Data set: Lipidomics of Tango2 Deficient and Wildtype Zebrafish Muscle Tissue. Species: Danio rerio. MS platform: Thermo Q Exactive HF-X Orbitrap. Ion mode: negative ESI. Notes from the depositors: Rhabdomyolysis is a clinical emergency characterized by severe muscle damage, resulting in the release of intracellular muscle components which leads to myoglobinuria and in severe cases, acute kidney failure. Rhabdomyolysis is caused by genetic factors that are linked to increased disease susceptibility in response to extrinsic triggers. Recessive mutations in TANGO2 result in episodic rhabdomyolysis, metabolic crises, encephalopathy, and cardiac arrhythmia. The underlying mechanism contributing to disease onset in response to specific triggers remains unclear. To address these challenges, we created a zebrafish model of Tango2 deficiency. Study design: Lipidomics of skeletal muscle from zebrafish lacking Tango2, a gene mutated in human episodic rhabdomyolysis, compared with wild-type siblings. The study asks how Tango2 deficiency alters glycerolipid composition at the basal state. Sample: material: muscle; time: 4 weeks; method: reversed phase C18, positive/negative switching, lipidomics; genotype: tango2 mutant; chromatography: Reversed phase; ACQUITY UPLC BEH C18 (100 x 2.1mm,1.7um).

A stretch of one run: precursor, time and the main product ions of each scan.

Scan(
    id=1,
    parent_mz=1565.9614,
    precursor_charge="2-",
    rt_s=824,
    mz_array=[242.6375,301.7132,308.5168,318.4582,710.5961,739.9430,876.0725,907.3451],
    intensity_array=[29,37,32,33,100,37,33,32]
)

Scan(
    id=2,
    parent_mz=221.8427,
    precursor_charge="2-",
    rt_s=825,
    mz_array=[60.9377,154.9921,161.8934,162.8387,176.8364,203.8318,204.8837,221.8426],
    intensity_array=[1,1,1,23,5,1,1,100]
)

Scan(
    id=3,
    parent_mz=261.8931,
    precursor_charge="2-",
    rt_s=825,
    mz_array=[60.9357,99.9250,153.8680,160.8416,162.8384,184.8763,202.8874,210.8928,219.8455,220.8531,223.8391,224.9085,225.7982,225.8364,228.9034,242.9186,243.8092,246.8689,261.8928],
    intensity_array=[4,15,15,93,6,5,9,10,100,8,24,8,16,5,23,22,13,43,56]
)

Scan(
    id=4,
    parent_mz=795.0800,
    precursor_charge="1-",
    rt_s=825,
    mz_array=[60.9331,116.1304,185.8236,520.0189,701.5195,795.0730],
    intensity_array=[69,40,34,42,83,100]
)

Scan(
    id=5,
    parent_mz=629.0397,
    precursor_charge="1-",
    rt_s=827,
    mz_array=[72.9925,208.8891,218.9997,573.8134,629.0403],
    intensity_array=[2,2,8,2,100]
)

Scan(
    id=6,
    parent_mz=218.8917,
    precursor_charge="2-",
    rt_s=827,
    mz_array=[60.5839,61.9872,129.8667,132.9900,142.8973,142.9917,143.8974,157.8847,158.8925,159.8940,160.8416,170.9873,172.8838,174.9895,175.0368,178.9921,186.8882,187.8876,190.9917,198.9820,198.9972,201.8348],
    intensity_array=[10,12,16,16,15,9,9,15,19,10,100,32,9,64,15,40,12,11,19,58,46,20]
)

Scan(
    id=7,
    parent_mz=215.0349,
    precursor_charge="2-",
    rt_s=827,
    mz_array=[116.9945,122.8933,125.8725,126.8802,128.9946,153.1275,157.8627,159.0416,164.9952,166.9925,167.0079,170.8707,175.0023,182.8595,194.9870,195.0065,197.1185,219.0917],
    intensity_array=[5,4,100,7,9,6,29,9,5,25,5,4,5,37,41,11,6,12]
)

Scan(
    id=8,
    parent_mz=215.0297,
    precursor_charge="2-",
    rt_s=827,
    mz_array=[60.5837,116.9958,125.8724,126.8807,128.9954,153.1276,157.8627,159.0427,164.9964,166.9922,182.8593,187.0005,194.9877,195.0077,197.1180,215.0330,219.0968],
    intensity_array=[4,5,100,7,11,6,29,9,6,25,32,4,37,10,7,5,15]
)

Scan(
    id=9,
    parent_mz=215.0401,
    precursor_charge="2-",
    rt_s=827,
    mz_array=[60.5815,116.9944,122.8931,125.8725,126.8802,128.9949,153.1273,157.8625,159.0417,166.9924,182.8594,194.9878,195.0063,197.1184,219.0871],
    intensity_array=[5,10,5,100,8,14,6,28,7,23,30,39,5,7,14]
)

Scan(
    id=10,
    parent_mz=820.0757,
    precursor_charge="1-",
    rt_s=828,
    mz_array=[60.9368,274.0025,559.5450,605.7733,702.1367,820.0689],
    intensity_array=[61,23,20,20,32,100]
)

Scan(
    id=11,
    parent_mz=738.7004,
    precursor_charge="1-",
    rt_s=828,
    mz_array=[60.9353,291.2578,337.3486,383.3555,466.4261,738.6982],
    intensity_array=[87,30,66,50,41,100]
)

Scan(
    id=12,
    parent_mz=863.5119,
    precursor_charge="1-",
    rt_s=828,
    mz_array=[60.9330,60.9360,213.0146,265.8580,334.7952,523.4547,702.6127],
    intensity_array=[78,38,100,35,35,41,79]
)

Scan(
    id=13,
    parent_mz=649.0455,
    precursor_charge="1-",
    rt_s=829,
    mz_array=[60.9363,60.9395,213.0161,235.9532,301.7074,327.0061,339.8978,347.0109,356.7554,367.0172,387.0231,434.0253,435.0233,436.0284,512.4545,518.7421,521.0249,580.0611,611.4487,629.0347,649.0462],
    intensity_array=[2,2,2,1,3,2,1,2,1,2,2,2,20,2,1,2,1,2,1,2,100]
)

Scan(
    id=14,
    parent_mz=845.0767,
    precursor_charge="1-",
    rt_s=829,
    mz_array=[79.9116,81.9238,130.8938,165.0209,301.7048,459.5573,615.8397,703.6004,845.0677],
    intensity_array=[47,47,47,52,100,45,47,49,97]
)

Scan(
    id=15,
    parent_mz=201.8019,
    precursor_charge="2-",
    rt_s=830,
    mz_array=[159.8933,164.8356,166.8327,201.8019],
    intensity_array=[31,100,32,86]
)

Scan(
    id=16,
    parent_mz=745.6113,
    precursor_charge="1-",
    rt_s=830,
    mz_array=[60.9346,90.9858,104.9163,138.0166,172.0622,292.3004,328.9128,513.8997,606.0618,634.0433,701.4448,731.9362],
    intensity_array=[100,37,36,36,33,42,35,40,45,38,56,42]
)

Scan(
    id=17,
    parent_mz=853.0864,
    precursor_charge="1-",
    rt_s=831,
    mz_array=[170.8900,197.0882,218.9919,853.0870],
    intensity_array=[18,16,89,100]
)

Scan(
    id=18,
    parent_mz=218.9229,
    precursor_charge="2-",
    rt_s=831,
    mz_array=[60.7531,61.9873,128.8698,129.8666,132.9902,142.8976,154.9918,157.8849,158.8923,159.8929,160.8417,170.9872,174.9899,175.0376,178.9921,179.0105,184.8778,190.9920,198.9822,198.9994,201.8351,215.9683],
    intensity_array=[8,6,6,8,7,9,8,9,17,9,100,19,47,10,28,7,5,14,30,28,18,40]
)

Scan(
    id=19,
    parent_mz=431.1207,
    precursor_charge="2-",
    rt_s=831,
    mz_array=[57.0084,60.9367,60.9398,160.8418,171.0555,173.0579,199.0374,215.9256,215.9562,215.9868,231.0096,231.0754,301.6599,390.9915,411.0024,431.1208],
    intensity_array=[7,5,4,5,6,40,57,5,21,4,7,100,9,12,16,11]
)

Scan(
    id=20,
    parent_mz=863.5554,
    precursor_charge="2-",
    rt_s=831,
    mz_array=[60.9344,65.0016,77.4372,84.4386,132.7587,134.8903,145.5340,178.3637,180.7976,194.6905,200.4150,213.0157,475.8445,702.3873,897.4213],
    intensity_array=[100,35,33,30,35,32,32,39,33,34,31,75,32,47,33]
)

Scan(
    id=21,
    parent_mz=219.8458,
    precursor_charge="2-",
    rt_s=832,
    mz_array=[129.8663,143.8981,158.8859,159.8937,160.8416,184.8761,201.8338,201.8794,202.8868,218.1116,219.8455],
    intensity_array=[2,1,1,2,17,1,1,1,2,2,100]
)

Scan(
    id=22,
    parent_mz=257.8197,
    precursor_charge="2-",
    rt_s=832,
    mz_array=[219.8456,221.8425],
    intensity_array=[46,100]
)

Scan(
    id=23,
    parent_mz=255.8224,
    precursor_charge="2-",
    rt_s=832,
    mz_array=[215.3207,219.8455],
    intensity_array=[5,100]
)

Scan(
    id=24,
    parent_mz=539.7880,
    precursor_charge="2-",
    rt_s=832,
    mz_array=[60.6416,60.6446,69.7057,82.4884,94.6001,102.2988,102.9480,104.7807,114.0075,118.9431,125.5734,141.3659,146.9379,174.8787,187.9420,190.9281,217.4944,218.8692,236.8805,280.8709,442.5886,524.0270],
    intensity_array=[14,24,18,14,15,14,40,14,14,33,15,14,78,28,35,28,100,16,20,42,15,14]
)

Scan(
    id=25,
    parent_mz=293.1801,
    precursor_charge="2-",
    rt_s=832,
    mz_array=[96.9592,217.4840,244.9834,252.9875,272.9966,293.1797],
    intensity_array=[51,7,3,7,5,100]
)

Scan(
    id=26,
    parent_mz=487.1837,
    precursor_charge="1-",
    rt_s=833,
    mz_array=[67.0668,73.0398,85.0397,173.0574,215.9254,215.9511,259.1070,487.1835],
    intensity_array=[4,64,5,10,28,10,100,63]
)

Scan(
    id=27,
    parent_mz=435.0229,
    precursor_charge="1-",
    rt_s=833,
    mz_array=[70.9867,165.1641,219.0945,268.9026,269.2842,282.0090,327.0048,347.0109,354.9839,374.9883,395.0044,415.0165,435.0236],
    intensity_array=[1,1,2,1,1,1,3,2,1,1,1,2,100]
)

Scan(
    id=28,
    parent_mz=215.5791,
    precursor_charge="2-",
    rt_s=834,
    mz_array=[125.8725,126.8805,157.8627,166.9926,182.8595,194.9874,219.0994],
    intensity_array=[100,7,28,8,7,14,5]
)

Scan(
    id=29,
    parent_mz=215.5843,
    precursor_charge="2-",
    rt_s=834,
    mz_array=[60.9411,125.8725,126.8803,153.1279,157.8625,166.9919,170.8705,182.8591,194.9874,195.0063],
    intensity_array=[5,100,7,4,29,8,4,8,15,4]
)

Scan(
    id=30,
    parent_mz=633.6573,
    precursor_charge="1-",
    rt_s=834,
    mz_array=[60.9390,215.0129,215.0382,237.1954,633.6566],
    intensity_array=[12,100,9,6,71]
)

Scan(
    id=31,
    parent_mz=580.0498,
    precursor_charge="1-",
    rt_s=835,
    mz_array=[60.9361,60.9393,69.9607,107.0664,122.9511,227.1877,367.0356,491.0436,559.0388,560.0458,580.0504],
    intensity_array=[2,2,1,1,1,1,9,1,2,2,100]
)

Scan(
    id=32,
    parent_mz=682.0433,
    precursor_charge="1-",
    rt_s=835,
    mz_array=[127.0078,143.0105,213.0142,219.0808,219.0983,229.0097,237.9409,453.0336,650.0511,682.0438],
    intensity_array=[5,19,38,7,21,8,5,100,10,51]
)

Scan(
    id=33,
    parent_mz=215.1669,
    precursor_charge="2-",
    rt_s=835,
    mz_array=[60.9379,125.8725,126.8806,128.9952,153.1277,157.8626,159.0415,166.9923,170.8704,174.9997,182.8593,194.9878,195.0064],
    intensity_array=[5,100,7,5,5,29,7,17,5,4,21,27,5]
)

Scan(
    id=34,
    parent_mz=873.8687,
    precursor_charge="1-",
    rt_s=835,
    mz_array=[102.9023,149.0229,180.8571,219.0965,248.1191,652.4800,713.9806,873.8666],
    intensity_array=[19,18,22,100,21,22,23,87]
)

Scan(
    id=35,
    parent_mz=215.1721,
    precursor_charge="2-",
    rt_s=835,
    mz_array=[116.9953,122.8932,125.8726,126.8804,128.9950,157.8623,159.0421,166.9922,170.8701,182.8597,194.9879,195.0077,197.1185,219.0847],
    intensity_array=[5,4,100,7,7,28,5,18,5,29,30,6,4,13]
)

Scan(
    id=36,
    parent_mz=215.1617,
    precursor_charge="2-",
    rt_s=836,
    mz_array=[125.8725,126.8800,128.9949,153.1274,157.8626,159.0417,166.9926,182.8594,194.9874,195.0064,197.1177,215.1647],
    intensity_array=[100,7,8,5,32,7,16,21,25,6,6,6]
)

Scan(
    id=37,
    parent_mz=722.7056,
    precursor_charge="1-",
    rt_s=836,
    mz_array=[60.9366,96.9414,305.2935,323.2953,395.3911,410.4066,422.4024,701.5680,722.7077],
    intensity_array=[100,36,49,62,47,54,59,84,92]
)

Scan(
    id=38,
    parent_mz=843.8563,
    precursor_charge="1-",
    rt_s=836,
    mz_array=[100.9325,120.9923,132.9157,218.9108,277.8038,843.8581],
    intensity_array=[17,18,22,69,21,100]
)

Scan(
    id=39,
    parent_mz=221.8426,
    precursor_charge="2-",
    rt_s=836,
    mz_array=[60.9374,99.9247,121.0286,145.8983,161.8935,162.8386,176.8366,203.8318,204.8827,221.8425],
    intensity_array=[1,1,1,1,2,21,5,2,2,100]
)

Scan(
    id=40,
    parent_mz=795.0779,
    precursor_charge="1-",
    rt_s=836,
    mz_array=[60.9332,105.1117,113.9375,143.1392,409.3791,436.9196,515.9341,529.3218,584.5189,795.0782],
    intensity_array=[53,24,28,24,24,27,28,24,28,100]
)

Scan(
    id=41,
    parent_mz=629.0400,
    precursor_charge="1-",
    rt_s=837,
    mz_array=[71.0073,84.0558,92.0991,111.9344,153.0429,160.8423,206.8035,218.9952,237.8632,253.9348,306.3560,540.0228,609.0326,629.0399],
    intensity_array=[1,1,1,1,1,1,1,4,1,1,1,1,1,100]
)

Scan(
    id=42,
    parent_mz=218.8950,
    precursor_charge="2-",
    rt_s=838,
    mz_array=[60.5829,129.8667,132.9899,142.8972,143.8987,154.9919,157.8848,158.8925,160.8416,170.9872,171.0037,172.8831,174.9897,175.0371,178.9920,184.8757,186.8887,190.9929,198.9818,199.0000,201.8347,213.0227],
    intensity_array=[13,14,16,9,10,13,9,23,100,42,10,10,77,19,33,9,10,24,44,54,14,9]
)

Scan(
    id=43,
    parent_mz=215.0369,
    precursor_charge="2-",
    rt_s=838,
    mz_array=[122.8929,125.8725,126.8805,128.9954,153.1275,157.8626,159.0423,166.9928,182.8596,194.9876,195.0071,215.0335,219.0928],
    intensity_array=[5,100,5,11,7,27,7,21,30,32,10,5,10]
)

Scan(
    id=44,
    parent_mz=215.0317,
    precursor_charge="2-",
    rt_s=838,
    mz_array=[60.9421,122.8933,125.8725,126.8805,128.9951,153.1277,157.8626,159.0423,166.9922,170.8709,182.8594,194.9691,194.9875,195.0071,215.0335],
    intensity_array=[9,5,100,4,10,4,21,6,21,5,33,5,37,7,5]
)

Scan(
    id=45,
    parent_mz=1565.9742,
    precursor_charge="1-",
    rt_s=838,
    mz_array=[129.1355,152.3580,174.1413,228.1989,295.5257,301.2877,304.1608,331.8841,538.2635,710.6996,1100.1041],
    intensity_array=[33,33,32,33,33,36,32,33,34,100,40]
)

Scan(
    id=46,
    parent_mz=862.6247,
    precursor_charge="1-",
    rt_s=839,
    mz_array=[60.9356,60.9389,92.8934,143.0114,147.8200,213.0149,367.0208,374.9071,702.1188,762.5667],
    intensity_array=[86,97,41,43,49,90,57,51,100,49]
)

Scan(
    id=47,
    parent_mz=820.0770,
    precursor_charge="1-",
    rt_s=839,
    mz_array=[215.7577,300.3596,546.9580,729.0475,820.0765],
    intensity_array=[100,10,8,9,69]
)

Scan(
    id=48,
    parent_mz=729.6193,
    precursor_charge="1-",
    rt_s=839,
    mz_array=[71.7862,82.4532,84.0492,112.8865,218.6891],
    intensity_array=[21,20,19,21,100]
)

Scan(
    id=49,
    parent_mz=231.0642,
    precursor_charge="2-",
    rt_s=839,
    mz_array=[99.9249,100.9327,115.9200,116.9276,127.8695,129.9358,142.9433,143.9515,144.9226,147.0605,156.8943,159.0425,167.0675,175.9414,182.9873,186.9341,187.9418,190.9926,210.9813,211.0005,218.6731,231.0639],
    intensity_array=[28,14,20,17,19,13,12,16,6,7,7,44,25,35,9,15,21,19,8,21,9,100]
)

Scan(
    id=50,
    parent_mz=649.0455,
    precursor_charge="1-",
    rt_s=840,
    mz_array=[60.9377,85.0880,86.9868,213.0151,333.7610,347.0128,387.0251,435.0226,580.0464,629.0345,649.0457],
    intensity_array=[4,1,1,3,2,2,3,21,2,3,100]
)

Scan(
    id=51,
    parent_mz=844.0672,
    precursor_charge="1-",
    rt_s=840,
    mz_array=[103.8533,157.8259,180.0426],
    intensity_array=[88,89,100]
)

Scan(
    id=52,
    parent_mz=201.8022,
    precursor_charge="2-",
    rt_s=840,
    mz_array=[159.8934,164.8357,166.8328,201.8020],
    intensity_array=[30,100,31,83]
)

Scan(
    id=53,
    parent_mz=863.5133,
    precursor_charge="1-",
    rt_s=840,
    mz_array=[60.9343,111.0712,213.0151,518.1915,540.5190,702.5161],
    intensity_array=[86,28,100,37,36,78]
)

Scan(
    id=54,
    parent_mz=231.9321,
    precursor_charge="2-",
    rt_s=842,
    mz_array=[84.9378,85.9454,99.9249,100.9327,113.9404,115.9198,116.9277,127.8696,128.8777,128.9278,129.9358,142.9437,143.9515,144.9229,147.9461,157.9303,159.8596,160.0444,175.9415,186.9342,187.9416,218.9235],
    intensity_array=[26,9,91,41,10,64,52,42,6,5,36,29,42,25,10,10,12,5,100,47,67,14]
)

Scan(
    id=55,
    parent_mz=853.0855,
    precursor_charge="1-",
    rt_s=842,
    mz_array=[60.9363,68.0094,119.9341,130.8578,133.1109,213.0149,409.1761,464.1970,702.2505,805.0760,814.4493,853.0893],
    intensity_array=[36,15,17,14,16,21,15,17,31,18,20,100]
)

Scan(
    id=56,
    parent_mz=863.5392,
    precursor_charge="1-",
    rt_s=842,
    mz_array=[60.9351,60.9384,72.8986,213.0142,480.7747,701.7946],
    intensity_array=[40,74,36,100,35,37]
)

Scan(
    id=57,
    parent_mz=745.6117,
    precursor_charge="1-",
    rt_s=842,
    mz_array=[60.9356,66.0548,230.0788,301.7059,354.1250],
    intensity_array=[100,52,48,90,56]
)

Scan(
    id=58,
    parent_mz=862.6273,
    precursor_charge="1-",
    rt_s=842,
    mz_array=[60.9342,168.9923,184.2022,186.0147,213.0146,286.3032,347.0097,366.0803,367.0206,474.3995,634.5014,702.3353],
    intensity_array=[74,25,33,30,100,39,31,32,36,30,31,52]
)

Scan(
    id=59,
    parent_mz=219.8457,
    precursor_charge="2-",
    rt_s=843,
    mz_array=[129.8669,143.8981,159.8935,160.8417,184.8766,187.8886,201.8344,201.8792,202.8872,218.1045,219.8456],
    intensity_array=[2,1,1,17,1,1,1,1,2,1,100]
)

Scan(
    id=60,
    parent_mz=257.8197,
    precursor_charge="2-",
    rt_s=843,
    mz_array=[219.8455,221.8425],
    intensity_array=[47,100]
)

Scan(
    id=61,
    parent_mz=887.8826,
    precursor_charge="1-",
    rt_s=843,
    mz_array=[329.0228,709.2892,709.4292,786.7798,869.8409,887.8788],
    intensity_array=[32,62,60,32,37,100]
)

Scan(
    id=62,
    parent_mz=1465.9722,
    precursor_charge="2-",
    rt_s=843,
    mz_array=[134.6918,136.6364,154.0791,156.4640,168.3893,404.4195,529.7662,702.7017,709.3751,867.0122,1192.2289],
    intensity_array=[68,73,81,100,76,94,83,99,94,81,98]
)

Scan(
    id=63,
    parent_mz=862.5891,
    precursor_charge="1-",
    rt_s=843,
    mz_array=[60.9351,121.8407,183.0554,213.0152,232.7500,348.6974,435.0218,702.5400,745.7790],
    intensity_array=[100,39,39,47,37,36,43,79,42]
)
